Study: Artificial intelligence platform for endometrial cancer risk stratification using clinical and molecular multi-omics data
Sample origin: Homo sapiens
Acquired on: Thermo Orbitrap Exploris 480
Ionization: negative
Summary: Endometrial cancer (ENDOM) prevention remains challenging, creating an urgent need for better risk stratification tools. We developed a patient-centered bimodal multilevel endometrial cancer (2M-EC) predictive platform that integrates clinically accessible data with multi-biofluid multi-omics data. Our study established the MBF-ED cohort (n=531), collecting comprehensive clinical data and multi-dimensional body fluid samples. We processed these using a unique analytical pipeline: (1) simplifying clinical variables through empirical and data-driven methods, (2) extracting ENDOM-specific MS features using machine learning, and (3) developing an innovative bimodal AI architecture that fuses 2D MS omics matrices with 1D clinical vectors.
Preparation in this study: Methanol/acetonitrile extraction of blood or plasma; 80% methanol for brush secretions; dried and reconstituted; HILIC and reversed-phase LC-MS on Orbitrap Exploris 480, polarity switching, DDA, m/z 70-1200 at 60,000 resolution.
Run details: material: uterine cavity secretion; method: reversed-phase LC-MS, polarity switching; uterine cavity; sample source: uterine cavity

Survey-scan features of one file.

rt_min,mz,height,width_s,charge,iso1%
6.71,735.226,2.4e6,5,1,35
6.71,163.113,1.9e6,4,1,14
6.71,381.145,6.8e5,4,-,-
6.71,327.218,6.7e5,26,-,-
6.71,231.103,6.7e5,4,-,-
6.71,207.139,5.9e5,6,-,-
6.71,427.125,5.6e5,4,-,-
6.72,78.959,3.6e6,3,-,-
6.72,291.098,2.7e6,5,1,14
6.72,297.047,7.9e5,4,-,-
6.72,321.171,6.0e5,6,-,-
6.72,287.072,5.4e5,4,-,-
6.72,395.083,5.1e5,5,-,-
6.72,294.073,4.8e5,4,-,-
6.73,329.233,4.7e6,11,1,19
6.73,301.119,1.9e6,5,1,23
6.73,565.302,1.1e6,7,1,41
6.73,315.181,1.0e6,4,1,21
6.73,173.118,7.2e5,5,-,-
6.73,277.181,5.6e5,5,-,-
6.74,422.327,1.7e6,5,1,28
6.74,193.087,1.6e6,4,1,11
6.74,215.165,9.2e5,4,-,-
6.74,198.150,8.7e5,8,1,20
6.75,449.162,1.9e6,4,1,21
6.75,452.136,1.3e6,4,1,31
6.75,663.231,1.0e6,5,1,46
6.75,262.620,7.2e5,7,-,-
6.75,397.169,5.1e5,6,-,-
6.75,335.125,5.0e5,4,-,-
6.76,464.302,4.7e6,4,1,26
6.76,476.183,8.6e5,5,1,38
6.76,459.141,6.2e5,6,1,39
6.77,434.266,2.7e6,3,1,29
6.77,437.240,1.3e6,4,1,19
6.77,132.923,1.2e6,44,-,-
6.77,420.251,8.2e5,4,-,-
6.77,410.222,7.4e5,3,-,-
6.79,185.118,4.6e6,4,1,10
6.79,569.240,1.6e6,6,1,40
